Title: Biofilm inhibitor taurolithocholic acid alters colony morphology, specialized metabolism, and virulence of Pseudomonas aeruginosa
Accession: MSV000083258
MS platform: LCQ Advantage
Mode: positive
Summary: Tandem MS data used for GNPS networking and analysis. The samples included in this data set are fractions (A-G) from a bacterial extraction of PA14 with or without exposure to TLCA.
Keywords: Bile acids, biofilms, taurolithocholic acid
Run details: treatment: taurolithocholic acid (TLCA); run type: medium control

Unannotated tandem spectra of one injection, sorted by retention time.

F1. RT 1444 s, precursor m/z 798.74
<mz_array>457.65 556.30 562.52 611.09 618.82 674.49 677.58 679.67 682.98 710.43 721.83 740.93 758.82 760.92 781.15 782.79</mz_array>
<intensity_array>419 136 297 296 343 136 999 590 391 372 138 290 236 45 227 888</intensity_array>

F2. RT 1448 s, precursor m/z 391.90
<mz_array>112.61 148.90 166.63 180.46 259.81 260.46 278.66</mz_array>
<intensity_array>30 999 521 57 77 210 862</intensity_array>

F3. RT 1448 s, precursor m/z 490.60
<mz_array>231.76 266.55 280.64 350.51 363.88 364.58 368.64 371.59 374.04 377.71 378.70 401.65 408.64 410.06 424.61 425.48 445.09 447.48</mz_array>
<intensity_array>86 400 61 190 167 70 178 68 115 131 999 59 135 201 80 60 130 91</intensity_array>

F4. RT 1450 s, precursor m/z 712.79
<mz_array>240.39 276.81 290.99 359.00 368.50 393.02 502.94 537.82 547.47 582.56 590.50 600.87 631.49 664.20 666.29 667.43 694.36 703.08</mz_array>
<intensity_array>636 306 149 530 309 286 227 465 201 750 245 999 435 269 398 448 275 340</intensity_array>

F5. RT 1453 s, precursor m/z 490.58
<mz_array>238.52 265.99 266.71 298.29 332.91 349.87 350.58 364.26 378.56 396.23 418.53 437.76 444.82 457.83 476.48 486.19</mz_array>
<intensity_array>49 358 499 130 136 136 247 150 999 184 217 190 75 86 298 56</intensity_array>

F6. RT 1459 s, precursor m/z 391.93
<mz_array>112.62 148.88 166.62 167.73 180.71 259.88 260.53 277.70 278.63</mz_array>
<intensity_array>44 999 538 39 31 112 243 39 846</intensity_array>

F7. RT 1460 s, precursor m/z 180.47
<mz_array>104.66 136.97 148.52 161.84 162.70 166.33 180.48</mz_array>
<intensity_array>370 252 48 56 999 196 251</intensity_array>

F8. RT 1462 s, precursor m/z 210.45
<mz_array>99.81 113.77 128.73 140.71 145.33 148.73 150.56 154.61 174.88 177.32 192.73 210.80</mz_array>
<intensity_array>165 72 180 220 192 527 84 146 33 62 999 358</intensity_array>

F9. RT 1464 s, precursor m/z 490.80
<mz_array>264.99 266.77 297.52 298.22 303.85 350.57 361.78 363.92 364.65 368.28 376.82 378.69 409.43 410.34 444.90 474.71 476.57 490.83</mz_array>
<intensity_array>315 999 155 248 223 243 176 138 312 170 191 955 547 491 178 291 222 190</intensity_array>

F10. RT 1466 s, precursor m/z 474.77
<mz_array>236.42 333.69 334.51 348.63 351.53 352.26 362.67 364.27 365.47 366.35 377.16 378.24 379.51 380.35 393.86 394.53 411.32 474.81</mz_array>
<intensity_array>89 79 658 298 265 999 421 177 168 765 163 156 286 681 393 365 83 310</intensity_array>

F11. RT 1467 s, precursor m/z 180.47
<mz_array>104.57 108.74 116.40 122.81 148.73 150.48 152.94 162.74 165.44 166.58</mz_array>
<intensity_array>108 82 87 115 429 283 200 999 282 382</intensity_array>

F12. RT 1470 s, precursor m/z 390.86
<mz_array>112.47 148.88 166.64 180.67 260.41 278.64</mz_array>
<intensity_array>36 999 533 44 189 659</intensity_array>
